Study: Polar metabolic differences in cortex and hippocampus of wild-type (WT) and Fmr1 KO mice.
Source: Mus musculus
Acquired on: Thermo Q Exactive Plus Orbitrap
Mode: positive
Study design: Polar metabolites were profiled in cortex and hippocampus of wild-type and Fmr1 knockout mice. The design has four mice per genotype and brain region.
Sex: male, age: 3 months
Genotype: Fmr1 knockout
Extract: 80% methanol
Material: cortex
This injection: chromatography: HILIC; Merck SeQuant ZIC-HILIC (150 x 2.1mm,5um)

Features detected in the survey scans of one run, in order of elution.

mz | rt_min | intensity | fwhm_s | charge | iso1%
812.274 | 14.14 | 1.5e5 | 22 | - | -
813.343 | 14.14 | 1.4e5 | 15 | - | -
869.722 | 14.14 | 1.3e5 | 10 | - | -
762.508 | 14.14 | 1.3e5 | 15 | - | -
869.866 | 14.14 | 1.2e5 | 18 | - | -
716.893 | 14.14 | 1.1e5 | 12 | - | -
760.070 | 14.14 | 6.3e4 | 16 | - | -
811.675 | 14.14 | 6.1e4 | 13 | - | -
188.130 | 14.14 | 5.1e4 | 23 | - | -
761.134 | 14.16 | 3.2e5 | 18 | - | -
988.526 | 14.16 | 2.8e5 | 23 | - | -
871.224 | 14.16 | 1.2e5 | 7 | - | -
989.057 | 14.16 | 1.0e5 | 29 | - | -
813.405 | 14.16 | 7.7e4 | 13 | - | -
989.115 | 14.16 | 7.6e4 | 13 | - | -
761.258 | 14.18 | 4.3e5 | 18 | 1 | 29
716.596 | 14.18 | 3.1e5 | 12 | - | -
716.656 | 14.18 | 2.0e5 | 19 | - | -
870.009 | 14.18 | 1.8e5 | 13 | - | -
813.277 | 14.18 | 1.5e5 | 19 | - | -
760.195 | 14.18 | 1.4e5 | 16 | - | -
871.153 | 14.18 | 8.6e4 | 15 | - | -
145.134 | 14.18 | 4.1e4 | 22 | - | -
761.446 | 14.21 | 4.1e5 | 16 | 1 | 23
884.630 | 14.21 | 2.8e5 | 10 | - | -
884.735 | 14.21 | 2.8e5 | 10 | - | -
813.144 | 14.21 | 2.4e5 | 18 | - | -
811.743 | 14.21 | 1.5e5 | 12 | - | -
813.011 | 14.21 | 1.4e5 | 10 | - | -
760.133 | 14.21 | 1.2e5 | 23 | - | -
813.545 | 14.21 | 8.7e4 | 19 | - | -
676.841 | 14.21 | 8.1e4 | 13 | - | -
987.820 | 14.21 | 7.2e4 | 12 | - | -
762.883 | 14.21 | 5.7e4 | 15 | - | -
739.898 | 14.21 | 5.5e4 | 10 | - | -
72.045 | 14.21 | 4.9e4 | 9 | - | -
762.386 | 14.23 | 1.5e5 | 22 | - | -
762.323 | 14.23 | 9.6e4 | 23 | - | -
123.081 | 14.23 | 4.9e4 | 23 | - | -
871.292 | 14.26 | 9.1e4 | 10 | - | -
760.319 | 14.26 | 8.4e4 | 15 | - | -
716.361 | 14.26 | 6.7e4 | 20 | - | -
125.038 | 14.26 | 5.2e4 | 9 | - | -
175.131 | 14.26 | 5.0e4 | 18 | - | -
934.219 | 14.28 | 7.6e4 | 16 | - | -
840.398 | 14.31 | 8.6e4 | 25 | - | -
102.055 | 14.31 | 5.5e4 | 67 | - | -
933.441 | 14.33 | 1.0e5 | 12 | - | -
934.883 | 14.33 | 5.8e4 | 12 | - | -
162.929 | 14.36 | 5.6e4 | 26 | - | -
100.025 | 14.36 | 4.8e4 | 15 | - | -
105.070 | 14.38 | 5.1e4 | 10 | - | -
176.961 | 14.40 | 4.4e4 | 22 | - | -
217.107 | 14.40 | 4.4e4 | 16 | - | -
232.169 | 14.43 | 4.8e4 | 26 | - | -
933.551 | 14.45 | 2.3e5 | 16 | - | -
253.216 | 14.45 | 4.5e4 | 29 | - | -
988.936 | 14.48 | 1.7e5 | 13 | - | -
884.891 | 14.48 | 1.4e5 | 4 | - | -
840.599 | 14.48 | 9.6e4 | 9 | - | -
709.763 | 14.48 | 6.8e4 | 12 | - | -
172.097 | 14.48 | 4.8e4 | 12 | - | -
884.840 | 14.50 | 1.7e5 | 18 | - | -
101.116 | 14.50 | 4.4e4 | 13 | - | -
79.022 | 14.50 | 4.0e4 | 15 | - | -
120.081 | 14.53 | 4.8e4 | 32 | - | -
81.070 | 14.53 | 4.7e4 | 20 | - | -
884.418 | 14.57 | 8.2e4 | 22 | - | -
716.775 | 14.57 | 7.0e4 | 12 | - | -
988.996 | 14.60 | 1.9e5 | 9 | - | -
139.050 | 14.60 | 4.4e4 | 28 | - | -
767.580 | 14.62 | 7.3e4 | 12 | - | -
153.091 | 14.62 | 3.9e4 | 10 | - | -
218.211 | 14.62 | 3.8e4 | 13 | - | -
840.548 | 14.65 | 1.5e5 | 16 | - | -
105.954 | 14.65 | 5.2e4 | 13 | - | -
152.107 | 14.65 | 3.7e4 | 12 | - | -
840.251 | 14.70 | 5.8e4 | 7 | - | -
175.131 | 14.70 | 3.8e4 | 9 | - | -
884.576 | 14.75 | 2.6e5 | 15 | - | -
716.539 | 14.75 | 1.3e5 | 19 | - | -
840.498 | 14.75 | 9.7e4 | 41 | - | -
739.799 | 14.77 | 9.6e4 | 9 | - | -
219.174 | 14.77 | 4.3e4 | 37 | - | -
934.053 | 14.79 | 1.8e5 | 9 | - | -
840.598 | 14.79 | 8.3e4 | 15 | - | -
218.186 | 14.79 | 4.0e4 | 10 | - | -
988.878 | 14.82 | 2.1e5 | 29 | - | -
840.449 | 14.82 | 1.1e5 | 29 | - | -
987.643 | 14.82 | 6.3e4 | 12 | - | -
202.922 | 14.82 | 4.3e4 | 13 | - | -
97.065 | 14.82 | 4.0e4 | 13 | - | -
185.111 | 14.84 | 6.0e5 | 10 | 1 | 11
932.885 | 14.84 | 1.3e5 | 26 | - | -
140.126 | 14.84 | 5.6e4 | 77 | - | -
112.051 | 14.84 | 5.1e4 | 19 | - | -
188.130 | 14.84 | 4.8e4 | 32 | - | -
164.128 | 14.84 | 4.3e4 | 19 | - | -
215.154 | 14.87 | 5.5e5 | 9 | - | -
933.830 | 14.87 | 3.4e5 | 18 | - | -
243.186 | 14.87 | 7.4e4 | 18 | - | -
840.649 | 14.87 | 6.0e4 | 19 | - | -
933.663 | 14.89 | 3.2e5 | 28 | - | -
884.471 | 14.89 | 1.2e5 | 26 | - | -
105.070 | 14.89 | 4.5e4 | 22 | - | -
186.185 | 14.89 | 3.6e4 | 9 | - | -
884.892 | 14.92 | 2.0e5 | 10 | - | -
934.221 | 14.92 | 1.1e5 | 10 | - | -
172.133 | 14.92 | 5.0e4 | 42 | - | -
122.071 | 14.92 | 4.4e4 | 25 | - | -
106.087 | 14.92 | 4.2e4 | 23 | - | -
255.232 | 14.92 | 4.1e4 | 12 | - | -
989.055 | 14.96 | 1.5e5 | 26 | - | -
800.572 | 14.96 | 8.5e4 | 19 | - | -
218.211 | 14.96 | 4.4e4 | 15 | - | -
198.185 | 15.01 | 4.0e4 | 7 | - | -
166.123 | 15.04 | 4.0e4 | 18 | - | -
172.112 | 15.06 | 5.6e4 | 35 | - | -
118.091 | 15.06 | 5.5e4 | 18 | - | -
134.118 | 15.06 | 3.5e4 | 10 | - | -
884.629 | 15.09 | 2.4e5 | 48 | - | -
840.348 | 15.09 | 8.2e4 | 25 | - | -
934.828 | 15.09 | 5.8e4 | 18 | - | -
127.087 | 15.09 | 5.2e4 | 75 | - | -
251.200 | 15.09 | 4.2e4 | 20 | - | -
374.903 | 15.09 | 3.5e4 | 15 | - | -
125.038 | 15.11 | 5.6e4 | 102 | - | -
109.076 | 15.11 | 4.9e4 | 38 | - | -
163.075 | 15.11 | 4.8e4 | 35 | - | -
124.041 | 15.11 | 4.5e4 | 20 | - | -
884.998 | 15.13 | 8.0e4 | 13 | - | -
933.108 | 15.13 | 4.6e4 | 15 | - | -
187.096 | 15.16 | 4.8e4 | 60 | - | -
988.937 | 15.21 | 2.1e5 | 9 | - | -
932.776 | 15.21 | 8.9e4 | 7 | - | -
122.071 | 15.21 | 4.2e4 | 12 | - | -
884.735 | 15.28 | 2.2e5 | 9 | - | -
170.118 | 15.28 | 4.3e4 | 37 | - | -
933.440 | 15.31 | 1.1e5 | 15 | - | -
240.142 | 15.31 | 4.6e4 | 64 | - | -
118.083 | 15.33 | 5.3e4 | 10 | - | -
106.087 | 15.33 | 4.2e4 | 10 | - | -
154.123 | 15.33 | 4.1e4 | 29 | - | -
988.878 | 15.35 | 1.6e5 | 13 | - | -
989.052 | 15.35 | 9.4e4 | 19 | - | -
130.123 | 15.35 | 4.5e4 | 16 | - | -
101.108 | 15.35 | 4.3e4 | 22 | - | -
139.050 | 15.38 | 5.8e4 | 32 | - | -
212.084 | 15.38 | 5.5e4 | 94 | - | -
109.076 | 15.43 | 5.5e4 | 20 | - | -
152.107 | 15.43 | 4.9e4 | 19 | - | -
139.075 | 15.43 | 4.2e4 | 20 | - | -
988.348 | 15.48 | 1.3e5 | 18 | - | -
120.081 | 15.48 | 5.2e4 | 39 | - | -
212.164 | 15.48 | 4.4e4 | 29 | - | -
153.091 | 15.48 | 3.9e4 | 19 | - | -
884.945 | 15.50 | 1.2e5 | 6 | - | -
884.892 | 15.50 | 1.1e5 | 12 | - | -
932.829 | 15.50 | 9.2e4 | 15 | - | -
693.718 | 15.50 | 6.2e4 | 16 | - | -
934.165 | 15.52 | 8.0e4 | 22 | - | -
84.012 | 15.52 | 5.1e4 | 41 | - | -
297.242 | 15.52 | 3.9e4 | 23 | - | -
172.097 | 15.55 | 4.4e4 | 35 | - | -
172.146 | 15.55 | 3.7e4 | 15 | - | -
988.761 | 15.57 | 2.2e5 | 22 | - | -
988.995 | 15.57 | 1.1e5 | 16 | - | -
840.448 | 15.57 | 8.3e4 | 19 | - | -
136.112 | 15.57 | 3.9e4 | 15 | - | -
933.886 | 15.60 | 2.3e5 | 7 | - | -
170.118 | 15.60 | 4.9e4 | 38 | - | -
288.196 | 15.60 | 4.1e4 | 16 | - | -
97.065 | 15.62 | 4.4e4 | 19 | - | -
183.101 | 15.62 | 4.3e4 | 12 | - | -
840.698 | 15.65 | 7.0e4 | 19 | - | -
164.128 | 15.65 | 4.1e4 | 12 | - | -
253.216 | 15.70 | 5.0e4 | 6 | - | -
186.185 | 15.70 | 4.0e4 | 20 | - | -
884.471 | 15.72 | 1.2e5 | 34 | - | -
840.500 | 15.74 | 7.2e4 | 16 | - | -
156.050 | 15.74 | 3.6e4 | 25 | - | -
175.131 | 15.77 | 5.4e4 | 58 | - | -
933.442 | 15.77 | 5.2e4 | 10 | - | -
126.055 | 15.77 | 3.8e4 | 22 | - | -
134.118 | 15.79 | 4.4e4 | 9 | - | -
222.112 | 15.82 | 4.4e4 | 42 | - | -
118.091 | 15.82 | 4.0e4 | 19 | - | -
212.105 | 15.82 | 3.9e4 | 16 | - | -
159.075 | 15.84 | 5.6e4 | 13 | - | -
689.048 | 15.84 | 4.7e4 | 15 | - | -
934.107 | 15.87 | 8.7e4 | 29 | - | -
243.186 | 15.87 | 5.9e4 | 13 | - | -
85.077 | 15.87 | 5.4e4 | 19 | - | -
351.937 | 15.87 | 4.1e4 | 34 | - | -
933.497 | 15.89 | 1.3e5 | 13 | - | -
118.091 | 15.89 | 4.7e4 | 15 | - | -
120.024 | 15.89 | 4.4e4 | 48 | - | -
288.955 | 15.89 | 4.1e4 | 13 | - | -
884.841 | 15.91 | 1.2e5 | 51 | - | -
106.087 | 15.91 | 3.8e4 | 10 | - | -
180.138 | 15.91 | 3.7e4 | 12 | - | -
216.157 | 15.94 | 7.1e4 | 19 | - | -
186.114 | 15.94 | 5.5e4 | 15 | - | -
112.051 | 15.94 | 4.3e4 | 58 | - | -
271.226 | 15.94 | 4.2e4 | 29 | - | -
143.154 | 15.94 | 3.9e4 | 15 | - | -
272.185 | 15.94 | 3.9e4 | 22 | - | -
934.164 | 15.96 | 9.6e4 | 32 | - | -
988.991 | 15.96 | 7.8e4 | 16 | - | -
217.107 | 15.96 | 4.7e4 | 9 | - | -
840.349 | 15.99 | 5.5e4 | 12 | - | -
100.025 | 15.99 | 5.2e4 | 42 | - | -
932.775 | 15.99 | 4.1e4 | 19 | - | -
109.076 | 15.99 | 3.9e4 | 18 | - | -
251.070 | 15.99 | 3.7e4 | 25 | - | -
115.054 | 16.04 | 4.3e4 | 10 | - | -
693.592 | 16.06 | 8.9e4 | 18 | - | -
989.057 | 16.06 | 8.3e4 | 15 | - | -
840.448 | 16.06 | 6.0e4 | 12 | - | -
120.081 | 16.06 | 3.6e4 | 20 | - | -
99.092 | 16.13 | 5.2e4 | 9 | - | -
166.123 | 16.13 | 4.3e4 | 16 | - | -
118.091 | 16.21 | 4.5e4 | 18 | - | -
183.102 | 16.21 | 4.2e4 | 10 | - | -
311.945 | 16.21 | 3.9e4 | 12 | - | -
180.067 | 16.23 | 3.4e4 | 13 | - | -
203.052 | 16.28 | 3.8e4 | 19 | - | -
884.468 | 16.30 | 6.3e4 | 10 | - | -
123.117 | 16.30 | 3.8e4 | 15 | - | -
133.086 | 16.30 | 3.7e4 | 31 | - | -
212.091 | 16.33 | 1.0e5 | 9 | - | -
112.076 | 16.33 | 3.7e4 | 9 | - | -
136.076 | 16.33 | 3.2e4 | 6 | - | -
